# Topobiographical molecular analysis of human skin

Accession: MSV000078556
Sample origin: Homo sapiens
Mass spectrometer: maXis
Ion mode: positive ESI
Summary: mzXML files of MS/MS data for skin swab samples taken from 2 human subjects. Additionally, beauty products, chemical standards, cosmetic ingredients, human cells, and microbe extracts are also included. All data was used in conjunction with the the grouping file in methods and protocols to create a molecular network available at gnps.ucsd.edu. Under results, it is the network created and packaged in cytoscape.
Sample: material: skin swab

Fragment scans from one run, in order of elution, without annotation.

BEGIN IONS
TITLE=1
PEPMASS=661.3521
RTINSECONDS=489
661.3574 100
541.4034 19
265.1004 10
542.4077 10
507.3974 9
313.2737 9
508.4149 7
239.0848 7
658.4835 7
467.3720 6
369.2586 6
276.8885 6
351.2518 6
659.4542 6
153.0905 5
659.5828 5
142.9354 5
228.1387 5
616.4947 5
107.0838 5
420.7223 5
221.0756 5
283.1037 5
625.4747 5
125.1275 5
229.1451 5
421.3587 5
439.3553 5
END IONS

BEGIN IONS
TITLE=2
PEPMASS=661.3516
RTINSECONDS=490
661.3575 100
541.4094 16
542.4133 12
119.0863 7
269.1783 7
237.0666 7
240.0883 7
507.3994 7
229.1405 6
397.3862 6
557.4030 6
239.0865 6
283.1040 5
227.1229 5
188.8595 5
313.2752 5
117.0858 4
287.2425 4
297.2379 4
177.1136 4
257.2350 4
310.2833 4
319.1572 4
127.0743 4
199.0873 4
287.1408 4
307.2579 4
464.3567 4
END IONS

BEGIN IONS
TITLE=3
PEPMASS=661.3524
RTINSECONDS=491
661.3556 100
541.4045 17
421.3550 13
542.4053 12
309.2734 11
313.2725 10
468.3750 10
243.1151 9
581.4611 9
607.4976 8
227.1254 8
543.4022 8
239.0837 7
659.4784 7
142.9332 7
361.2709 7
573.3148 6
283.1065 6
318.2560 6
255.2747 6
497.3915 6
137.1369 5
95.0431 5
153.0193 5
269.2177 5
581.4030 5
229.1375 4
295.2535 4
END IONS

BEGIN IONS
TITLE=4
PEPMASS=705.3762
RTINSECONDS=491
705.3833 100
365.1323 30
585.4325 18
586.4369 9
397.3822 6
366.1353 6
605.4504 6
265.1026 5
291.2157 5
703.5065 5
178.0994 5
310.2731 4
405.3088 4
537.3604 4
184.1193 4
551.7939 4
243.1230 3
625.4717 3
702.4597 3
155.0699 3
195.1323 3
483.3819 3
558.4268 3
604.4448 3
587.4331 3
634.4247 3
133.0831 3
163.0789 3
END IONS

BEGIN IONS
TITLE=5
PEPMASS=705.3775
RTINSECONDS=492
705.3826 100
365.1344 31
585.4321 28
586.4385 13
366.1351 11
605.4604 7
367.1346 6
626.4901 5
287.1439 5
265.1048 5
163.0693 5
601.4308 5
283.1089 5
582.3973 4
239.0837 4
377.3226 4
361.2766 4
604.4361 4
247.1481 4
191.0958 3
151.0348 3
250.2332 3
579.3142 3
272.2108 3
295.2295 3
135.1160 3
702.5001 3
193.0446 3
END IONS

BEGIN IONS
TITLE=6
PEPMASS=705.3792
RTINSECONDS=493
705.3831 100
365.1346 48
585.4315 30
586.4349 12
366.1377 9
287.1432 8
703.4606 7
239.0882 6
606.4454 6
541.4140 5
453.2396 5
625.4368 5
605.4537 5
626.4769 5
673.5079 5
279.1992 5
603.4348 4
625.4869 4
601.4201 4
243.1200 4
702.6389 4
249.2182 4
271.1587 4
517.3495 4
673.3663 4
142.9330 4
163.0741 4
165.0723 4
END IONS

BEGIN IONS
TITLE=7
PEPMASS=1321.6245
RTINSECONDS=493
1321.6317 100
177.0901 11
201.1093 10
945.4354 9
1319.6786 9
378.1991 8
1199.5977 8
1000.5009 7
1318.6893 7
1317.6704 7
999.4678 7
1316.6919 6
123.0391 5
799.3933 5
946.4388 5
109.0535 4
350.4005 4
419.2392 4
523.5497 4
233.1402 4
377.1943 4
412.2182 4
215.1293 4
379.2036 4
787.3627 4
1200.5941 4
184.1030 4
202.1116 4
END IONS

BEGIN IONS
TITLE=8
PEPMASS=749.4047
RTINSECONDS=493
749.4078 100
629.4590 55
648.4734 15
630.4642 14
173.1517 12
649.4697 10
647.4639 7
731.4871 7
105.0669 7
669.4584 6
231.1852 5
747.5082 5
145.1282 5
746.6578 5
154.0933 4
239.0853 4
263.1689 4
351.2086 4
741.9886 4
745.5377 4
747.4559 4
119.0842 4
385.8235 4
719.4598 4
147.1181 4
227.1233 4
229.1443 4
309.1324 4
END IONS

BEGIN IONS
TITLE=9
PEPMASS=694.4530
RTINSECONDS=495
694.4521 100
691.4752 30
692.4938 20
125.0587 15
362.2446 15
105.0670 14
177.0896 14
244.1659 13
313.2739 13
125.0920 13
291.1512 12
397.2306 12
428.2884 12
442.1955 12
111.0789 12
119.0799 12
205.1929 12
661.5295 12
689.0971 12
97.1009 11
167.1077 11
209.1207 11
215.0981 11
533.8173 11
675.5256 11
688.5179 11
185.0945 11
159.1241 10
END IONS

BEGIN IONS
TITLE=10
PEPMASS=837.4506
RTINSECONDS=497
837.4564 100
717.5114 31
835.5362 19
365.1241 14
241.2080 13
801.5573 13
159.1441 11
670.4929 11
151.1093 10
261.1143 10
765.4037 10
99.0402 10
457.2297 10
780.5436 10
141.1181 9
203.0370 9
231.1984 9
491.3258 9
539.0804 9
815.3619 9
135.0766 9
156.1113 9
177.0528 9
269.2437 9
297.2791 9
444.8373 9
542.3490 9
761.4760 9
END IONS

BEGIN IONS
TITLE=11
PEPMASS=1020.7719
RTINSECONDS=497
1020.7742 100
1017.5019 35
289.2358 14
1018.5013 14
1003.7417 9
201.1220 8
760.6917 7
1018.7231 7
188.1281 7
373.3051 7
521.8362 7
763.5402 6
157.1240 6
328.0555 6
417.3445 6
454.3858 6
680.4398 6
1017.7612 6
115.1064 6
183.1170 6
432.3051 6
100.0737 6
197.0895 6
309.2650 6
438.1659 6
481.1592 6
896.4473 6
999.5496 6
END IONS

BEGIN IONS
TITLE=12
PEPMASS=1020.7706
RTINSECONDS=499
1020.7746 100
1017.4972 15
1018.5105 12
173.1519 10
177.0846 9
1004.7281 7
1003.7562 6
231.1987 6
463.3680 5
573.3718 5
233.1743 5
331.2286 5
383.3674 5
119.0843 4
137.0921 4
841.4146 4
957.9266 4
1004.7847 4
199.0931 4
293.1221 4
315.2271 4
332.1845 4
348.2826 4
710.5025 4
799.3801 4
842.4708 4
998.6055 4
1017.0735 4
END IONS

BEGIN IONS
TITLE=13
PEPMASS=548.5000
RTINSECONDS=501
548.5023 100
300.2911 24
282.2785 11
245.1392 8
532.4664 7
356.3180 6
546.3768 6
270.2805 6
301.2942 6
168.9443 5
545.3632 5
177.0872 5
181.0460 5
393.2517 5
95.0818 4
244.2156 4
261.2195 4
292.2241 4
309.2267 4
125.0342 4
284.2482 4
501.3494 4
133.0578 4
269.1295 4
533.5162 4
199.1295 4
243.2131 4
295.1782 4
END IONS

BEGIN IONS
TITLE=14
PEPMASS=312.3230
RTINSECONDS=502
312.3237 100
149.0571 19
139.1114 6
105.0343 4
270.2853 4
109.0992 4
115.0702 4
289.6941 4
97.0989 4
121.1017 4
153.1668 4
209.1217 4
207.1655 4
293.2786 4
310.1259 4
97.0636 3
102.0906 3
163.0757 3
213.1807 3
235.1634 3
293.2105 3
310.3083 3
END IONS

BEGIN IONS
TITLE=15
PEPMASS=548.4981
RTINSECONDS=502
548.5013 100
300.2884 21
301.2877 11
112.0869 9
270.2722 9
123.0855 8
107.0921 8
282.2697 8
291.1578 7
178.9839 7
530.5194 7
155.0995 7
240.2733 7
511.3976 7
97.0617 6
161.1292 6
219.1790 6
226.1147 6
532.4583 6
264.2761 6
316.2974 6
337.3060 6
111.0411 6
177.0951 6
181.0780 6
183.0928 6
253.1728 6
280.2600 6
END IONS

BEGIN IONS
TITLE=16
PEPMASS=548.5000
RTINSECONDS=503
548.5033 100
295.2236 26
300.2881 21
282.2767 13
277.2177 10
91.0504 9
329.2520 9
527.4784 8
134.1078 8
219.1790 8
169.0812 7
250.1544 7
107.0859 7
298.2774 7
355.3153 7
530.3865 7
369.3398 7
536.9774 7
243.1664 6
105.0241 6
137.0920 6
177.1295 6
193.1183 6
246.1518 6
263.2002 6
301.2934 6
238.2466 6
250.9065 6
END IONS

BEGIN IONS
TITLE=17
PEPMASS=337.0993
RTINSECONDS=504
337.1030 100
321.3097 10
335.1885 4
141.1584 3
95.0877 3
109.1055 3
142.1332 3
170.1481 3
251.2281 3
242.2374 3
207.2114 3
254.2428 3
158.1075 3
198.1862 3
211.2115 3
303.3027 3
97.0993 3
153.1275 3
205.1901 3
269.2666 3
279.3157 3
297.0360 3
168.1364 2
179.1729 2
221.2263 2
225.0041 2
111.0769 2
END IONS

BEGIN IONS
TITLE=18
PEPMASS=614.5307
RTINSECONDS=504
596.5223 100
597.5266 51
340.2823 39
579.5186 22
358.2981 21
578.5181 19
254.2560 19
341.2828 17
354.2992 16
298.2732 15
253.2525 14
598.5304 14
105.0322 13
280.2617 13
264.2368 12
273.1685 12
561.4978 11
560.5024 11
294.2635 11
95.0857 10
312.2528 10
111.0460 10
577.2980 10
612.4660 10
135.1137 9
147.1134 9
159.1091 9
217.1939 9
END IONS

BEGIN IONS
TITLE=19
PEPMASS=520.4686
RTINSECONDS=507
520.4712 100
502.4624 77
280.2640 59
266.2503 49
282.2371 45
284.2560 35
518.3843 31
177.0891 29
296.2543 28
267.2487 22
263.2468 20
481.1769 20
107.0839 19
129.0679 19
268.2302 19
205.1930 18
224.2026 18
235.1239 18
264.2271 17
264.2800 17
115.1108 16
178.0913 16
379.2096 16
105.0670 16
238.1793 16
238.2560 16
249.1902 16
299.2743 16
END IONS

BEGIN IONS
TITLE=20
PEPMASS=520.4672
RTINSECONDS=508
520.4717 100
106.0352 36
312.2900 35
511.3844 35
517.3788 35
131.0860 33
179.0958 32
249.2292 31
189.1631 29
264.2756 29
98.9868 28
284.2497 27
391.3262 27
228.2004 25
282.2403 25
337.2733 25
518.3783 24
349.1523 23
502.4474 21
177.0868 20
END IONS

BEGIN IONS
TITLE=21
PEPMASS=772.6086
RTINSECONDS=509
772.6176 100
755.5929 20
756.5865 12
109.0999 9
133.0840 7
175.1003 7
257.1841 7
504.3007 7
667.5464 7
134.0687 7
419.3330 7
495.3311 6
617.2752 6
120.0778 6
169.1174 6
707.4107 6
770.0808 6
215.1739 6
238.2283 6
311.2613 6
397.3785 6
427.3589 6
455.3712 6
709.4110 6
142.0976 6
161.1090 6
265.1618 6
309.1953 6
END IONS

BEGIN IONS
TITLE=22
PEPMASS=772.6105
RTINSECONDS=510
772.6132 100
431.3383 10
185.1187 10
198.1431 7
755.5952 7
770.4262 7
309.2126 7
741.5878 7
311.2262 6
517.0104 6
412.4093 6
756.5842 6
221.1338 5
347.2322 5
426.3780 5
227.1233 5
295.2225 5
309.1798 5
340.1821 5
365.1569 5
134.0979 5
291.1985 5
297.2414 5
385.3627 5
411.3690 5
443.3876 5
600.3266 5
734.5795 5
END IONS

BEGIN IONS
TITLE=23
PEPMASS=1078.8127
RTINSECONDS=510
1078.8171 100
231.1931 14
173.1499 10
161.1241 8
277.1499 7
343.2251 6
648.9994 6
117.0879 6
419.3166 6
115.0851 6
137.0967 6
582.4476 6
1073.8436 6
307.2510 6
323.3086 6
462.4181 6
637.4726 6
189.1466 5
1053.1479 5
365.1374 5
886.5669 5
984.5187 5
191.1094 5
336.9993 5
351.2086 5
374.1891 5
507.3949 5
518.2407 5
END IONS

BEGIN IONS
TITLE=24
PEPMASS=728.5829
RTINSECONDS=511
728.5851 100
711.5576 18
521.3823 10
265.1649 9
570.4750 7
726.5385 6
725.5898 6
199.0959 6
109.1034 6
298.3257 6
251.0484 5
453.2358 5
125.0950 5
183.1144 5
712.5565 5
726.6096 5
177.1082 5
713.4891 5
716.7111 5
726.1470 5
107.9663 5
133.1013 5
254.3004 5
402.2365 5
454.3592 5
693.5719 5
726.4862 5
140.0668 5
END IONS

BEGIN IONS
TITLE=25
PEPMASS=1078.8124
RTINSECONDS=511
1078.8142 100
173.1510 16
1075.7278 9
149.0610 6
117.0891 5
137.0921 5
293.1595 5
251.3036 5
289.2342 5
309.2835 5
735.4559 5
192.0920 4
632.4230 4
200.1549 4
215.1827 4
443.2999 4
463.3380 4
575.3539 4
589.3951 4
761.5366 4
1062.8424 4
231.1950 4
1040.6979 4
1061.8204 4
1076.6460 4
END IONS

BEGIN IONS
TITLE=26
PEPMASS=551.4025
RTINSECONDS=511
548.4608 100
548.9253 55
549.4657 49
540.4156 46
551.4028 42
542.3897 36
542.8811 29
549.3752 29
539.9124 27
173.1521 22
231.1937 21
214.1515 18
540.9081 17
121.1018 17
379.3605 15
115.1114 14
541.0212 13
295.2242 13
543.3760 13
289.2427 12
386.3012 11
532.3988 11
540.4849 11
159.1391 10
217.1792 10
301.2180 10
532.5082 10
286.3033 9
END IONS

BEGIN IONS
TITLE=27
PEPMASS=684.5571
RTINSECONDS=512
684.5619 100
667.5323 30
668.5245 25
681.5603 13
682.5569 11
682.4776 7
338.1071 7
505.4713 6
418.2468 6
339.1060 6
168.1880 5
296.2347 5
121.0974 5
215.1389 5
401.2219 5
102.0725 5
135.1160 5
149.0877 5
151.9881 5
201.1378 5
308.2629 5
311.2018 5
431.2395 5
505.3417 5
663.7969 5
177.0899 5
177.1111 5
641.4750 5
END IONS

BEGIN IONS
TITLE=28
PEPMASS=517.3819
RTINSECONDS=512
517.3841 100
177.0899 73
377.2008 31
105.0331 27
261.1465 17
233.1124 15
515.3749 13
213.1054 11
515.3397 10
374.3201 10
515.4338 10
151.0776 10
227.1963 10
163.1444 9
272.0763 9
498.2560 9
123.0414 9
161.1368 9
235.1269 9
299.2536 9
185.0972 8
217.1939 8
261.1208 8
314.2783 8
365.1452 8
101.0567 8
178.0918 8
379.2096 8
END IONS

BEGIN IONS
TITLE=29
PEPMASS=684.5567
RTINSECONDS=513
684.5609 100
667.5385 31
682.5734 20
681.5627 16
415.2499 16
177.1129 12
133.1026 12
682.4853 11
355.2817 10
401.2195 10
307.2631 10
385.3766 10
666.6315 10
682.0381 10
255.1412 9
668.5390 9
119.0821 8
109.0971 7
115.1150 7
136.1045 7
211.1449 7
235.2396 7
267.1624 7
503.3546 7
93.0667 7
135.1090 7
161.1341 7
209.0873 7
END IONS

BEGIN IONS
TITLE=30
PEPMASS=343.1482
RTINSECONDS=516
163.0736 100
105.0315 41
164.0751 10
275.1974 8
309.2013 6
149.0998 6
106.0454 5
148.0868 5
191.0738 5
223.1351 5
227.1294 5
237.1647 5
291.1986 5
193.1156 5
245.1797 5
END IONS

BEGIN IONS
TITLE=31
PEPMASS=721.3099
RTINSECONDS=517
721.3171 100
283.2614 10
177.0843 5
718.3740 5
599.2815 4
719.4973 3
179.1064 3
719.3652 3
346.1226 3
718.5912 3
284.2414 2
312.2301 2
105.0669 2
111.0432 2
427.3670 2
686.5782 2
310.2799 2
685.5836 2
260.2123 2
337.0978 2
506.8129 2
507.2605 2
599.3723 2
259.1710 2
284.2678 2
341.1105 2
345.1250 2
425.3759 2
END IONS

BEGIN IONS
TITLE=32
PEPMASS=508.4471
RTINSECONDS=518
491.4311 100
492.4350 34
133.0854 19
341.3375 17
195.1223 13
239.1467 11
209.1218 8
134.0871 7
253.2836 7
342.3372 7
227.1234 6
117.0901 6
473.4062 6
221.1449 6
163.1062 6
493.4461 6
349.3407 6
240.1672 5
370.2384 5
458.3528 5
183.1063 5
447.3933 5
321.1067 5
487.7890 5
249.1430 5
300.2862 5
386.3705 5
401.2181 4
END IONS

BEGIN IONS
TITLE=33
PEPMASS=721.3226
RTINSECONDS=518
721.3181 100
283.2616 13
178.0933 7
411.3649 6
719.4967 6
177.0907 6
342.3160 5
719.4628 5
284.2725 5
718.4761 5
204.0922 5
243.2037 5
209.1160 4
311.1806 4
377.1886 4
368.1335 4
661.4577 4
718.3632 4
138.0972 4
179.0930 4
453.3820 4
719.5135 4
221.1171 4
289.2408 4
291.0696 4
378.2054 4
393.7288 4
717.6373 4
END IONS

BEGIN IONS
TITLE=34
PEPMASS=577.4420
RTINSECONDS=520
577.4417 100
569.4312 42
568.9327 30
571.4099 20
269.7209 15
115.1081 14
560.4989 12
569.9340 11
559.4764 11
227.1974 10
231.1912 10
575.4709 10
233.1712 9
174.1546 8
260.2363 8
574.4866 8
289.2337 8
571.9064 8
575.4004 8
561.4903 7
116.1197 7
261.2041 6
294.1678 6
328.7579 6
342.2974 6
139.1106 6
337.0951 6
214.1514 6
END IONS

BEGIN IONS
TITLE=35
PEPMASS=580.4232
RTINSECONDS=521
580.4235 100
577.9455 79
577.4469 64
578.4494 43
571.4041 40
568.9320 39
569.4306 37
569.9353 32
173.1515 24
231.1945 19
117.0883 19
272.2012 15
578.4990 14
571.9093 13
570.4322 12
260.2328 11
311.2217 10
269.7233 9
453.7797 9
115.1120 9
543.3724 9
303.2147 8
572.4110 8
328.2720 8
576.9329 8
241.1986 8
298.7378 8
561.5002 8
END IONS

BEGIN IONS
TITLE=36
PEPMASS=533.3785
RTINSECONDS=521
533.3795 100
280.2649 14
495.3935 11
298.2731 11
531.4006 8
516.4843 7
531.3683 7
517.4719 7
296.2528 6
256.2473 5
177.1241 5
301.1272 5
465.3726 5
193.1039 4
220.2044 4
263.2318 4
365.1335 4
134.0917 4
187.1122 4
219.1406 4
220.1336 4
227.2040 4
263.2596 4
320.2022 4
121.1004 4
211.1968 4
281.2589 4
311.2856 4
END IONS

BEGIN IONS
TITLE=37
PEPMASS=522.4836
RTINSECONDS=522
280.2613 100
522.4851 93
504.4743 79
441.3540 76
284.2564 39
281.2679 31
294.2768 30
442.3584 29
264.2692 29
298.2734 26
262.2478 25
520.5071 22
109.0984 21
505.4791 21
242.2462 20
252.2309 18
285.2545 18
479.3901 18
129.0520 16
99.0461 14
251.1932 13
295.3025 13
442.0740 13
486.4523 13
95.0508 13
123.0744 13
265.2522 13
310.1853 13
END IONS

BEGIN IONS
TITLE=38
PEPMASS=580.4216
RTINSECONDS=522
580.4222 100
577.9487 73
577.4453 66
569.4359 41
571.4145 25
578.4493 25
568.9371 24
571.9120 23
173.1512 21
301.2165 21
569.9322 18
291.2075 14
232.1819 13
299.2375 13
174.1535 13
269.7155 12
115.1106 11
214.1520 11
298.7379 11
233.1777 10
227.1994 10
445.3175 10
289.2362 10
175.1274 9
END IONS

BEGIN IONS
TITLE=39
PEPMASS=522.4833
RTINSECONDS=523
522.4844 100
441.3559 68
280.2586 54
504.4776 48
442.3564 38
284.2617 37
298.2727 32
270.2428 26
262.2592 21
242.2478 20
277.2537 19
294.2719 19
266.2547 19
281.2652 19
200.0788 14
505.4733 14
280.3065 13
264.2455 12
480.3701 12
268.9827 12
509.4073 12
109.0660 11
109.0992 11
237.2136 11
238.2466 11
263.2405 11
271.2504 11
308.2659 11
END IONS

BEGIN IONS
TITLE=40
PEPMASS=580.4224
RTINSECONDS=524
580.4260 100
577.4460 98
577.9453 65
569.4346 34
568.9348 33
578.4551 29
569.9284 26
571.9096 25
571.4188 23
173.1549 19
117.0906 16
115.1129 15
233.1740 14
269.7144 14
214.1571 14
356.7771 13
243.1765 12
572.3954 12
231.1917 12
118.0909 10
251.1848 10
263.1591 10
175.1309 10
400.1933 9
487.3170 9
570.4279 9
225.1538 7
END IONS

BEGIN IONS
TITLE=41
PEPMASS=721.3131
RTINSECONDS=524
721.3170 100
283.2592 17
105.0332 9
177.0895 9
178.0952 7
255.1552 6
719.4847 4
270.2297 4
558.5258 4
214.1630 4
133.0867 4
308.9155 4
433.2357 4
312.2863 4
417.8075 4
718.5540 3
706.6809 3
717.4613 3
719.5821 3
105.0771 3
291.1935 3
348.2453 3
409.2807 3
555.4637 3
123.0438 3
151.1093 3
157.1190 3
159.1366 3
END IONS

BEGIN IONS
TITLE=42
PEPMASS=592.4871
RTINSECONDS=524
592.4898 100
590.4539 9
589.4227 8
578.5150 7
149.0949 7
590.3569 6
324.2937 6
397.3863 6
408.3722 6
543.4421 6
105.0445 6
132.1008 6
171.1089 6
455.2931 6
561.3995 6
172.1168 5
204.1035 5
575.4262 5
93.0533 5
170.1039 5
266.1566 5
423.3731 5
589.4725 5
95.0857 5
117.0946 5
131.0813 5
264.2722 5
273.1693 5
END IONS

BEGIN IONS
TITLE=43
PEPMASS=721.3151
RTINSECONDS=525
721.3182 100
283.2601 17
177.0892 11
105.0304 9
717.4966 8
719.4887 7
284.2659 6
718.5857 5
178.0932 4
125.1320 4
151.1093 4
381.3417 4
436.2452 4
540.4938 4
392.3374 4
701.5255 4
125.9362 4
131.0882 4
377.2181 4
397.2913 4
717.6403 4
718.5285 4
189.1739 4
254.1132 4
281.2327 4
369.1488 4
389.3972 4
443.2285 4
END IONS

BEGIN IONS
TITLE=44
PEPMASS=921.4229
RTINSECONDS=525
921.4194 100
677.9748 59
789.9909 46
565.9594 39
321.9260 28
177.0894 25
545.9596 21
451.9540 21
105.0329 15
566.9451 15
453.9481 15
790.9953 15
250.9096 13
678.9849 13
229.9201 12
377.1929 11
411.9397 11
319.9309 11
454.9376 10
807.9971 10
657.9767 10
309.2748 10
247.9299 9
599.2851 8
341.9306 8
800.3815 8
918.7128 8
563.9619 7
END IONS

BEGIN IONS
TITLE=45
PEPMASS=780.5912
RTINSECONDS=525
780.5914 100
173.1503 38
778.6748 28
365.1328 27
337.1064 23
283.2608 18
233.1700 16
115.1075 16
777.5844 15
255.2289 15
777.6371 15
778.8724 14
435.3654 12
472.8741 10
777.5482 10
465.3820 10
234.1735 10
778.5742 10
778.6309 10
218.9877 9
269.2404 9
291.2121 9
343.2141 9
777.4377 9
778.5247 9
253.1950 9
328.1455 9
366.1379 9
END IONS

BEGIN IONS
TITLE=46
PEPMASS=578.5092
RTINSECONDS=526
560.4982 100
561.5026 39
243.2080 33
396.3420 32
173.1516 28
260.2368 26
295.2231 23
562.5117 23
227.1999 22
300.2910 21
542.4933 17
185.1350 16
559.4828 16
269.7185 16
290.2380 16
228.2064 15
231.1992 15
365.2839 14
543.4926 13
235.1787 12
165.1604 12
278.2453 12
323.2713 12
244.2125 12
117.0879 11
185.1134 11
214.1835 11
280.2639 11
END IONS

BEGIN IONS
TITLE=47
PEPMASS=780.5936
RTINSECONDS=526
780.5898 100
365.1356 36
173.1508 28
115.1089 17
233.1706 16
778.6735 14
283.2635 14
117.0897 14
777.6101 14
337.0981 13
366.1386 12
777.5749 11
175.1322 10
778.5771 10
777.5126 9
763.5054 9
116.1101 8
405.3246 8
778.0406 8
231.1940 8
251.0862 8
776.6135 8
778.6382 8
200.1521 8
323.2551 8
773.1349 8
126.0612 7
239.1406 7
END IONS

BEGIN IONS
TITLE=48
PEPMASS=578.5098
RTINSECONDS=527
560.5027 100
561.5020 75
243.2074 36
542.4930 31
396.3425 30
227.2001 27
260.2343 22
173.1512 19
543.4949 18
289.2345 17
300.2873 17
562.5048 17
243.1754 16
293.1730 12
231.2108 11
277.2076 11
278.2462 11
576.5092 11
323.2528 10
261.2200 10
578.5095 10
342.3040 9
576.4563 9
238.2313 8
203.1588 8
337.2695 8
130.0764 7
135.1150 7
END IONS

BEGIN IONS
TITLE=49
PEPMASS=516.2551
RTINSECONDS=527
177.0892 100
105.0316 29
377.1953 26
123.0392 8
514.2661 8
378.1974 7
178.0939 7
478.3049 7
241.1771 6
121.1039 6
129.0543 5
477.3123 5
165.1311 5
169.0166 5
119.0886 5
179.0903 5
239.1603 5
295.3095 5
305.1566 5
480.3963 5
514.4666 5
220.1662 5
323.2905 5
479.3221 4
213.1517 4
261.1496 4
159.1040 4
265.2686 4
END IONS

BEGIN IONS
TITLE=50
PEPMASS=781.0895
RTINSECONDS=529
781.0938 100
365.1328 36
778.6778 32
117.0907 27
283.2612 26
778.5397 25
173.1517 25
366.1391 23
778.6164 19
175.1332 16
115.1107 16
174.1521 14
289.2329 13
779.5653 13
337.1097 12
221.1348 12
779.5179 12
223.1409 11
231.1966 11
665.5034 11
243.1820 11
772.5902 11
778.6278 11
779.0057 10
111.0746 10
116.1176 10
233.1739 10
257.1776 10
END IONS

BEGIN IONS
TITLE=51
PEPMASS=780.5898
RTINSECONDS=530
780.5924 100
365.1339 23
173.1523 18
778.6750 16
115.1126 13
117.0885 12
283.2621 10
255.2283 10
778.9221 10
232.1940 9
772.5765 8
371.2394 8
165.0875 8
211.1289 8
256.2442 8
543.3771 8
231.1946 7
778.5808 7
129.9887 7
366.1379 7
772.0807 7
284.2639 7
337.1044 6
465.3683 6
774.5668 6
779.0527 6
125.0941 6
185.0916 6
END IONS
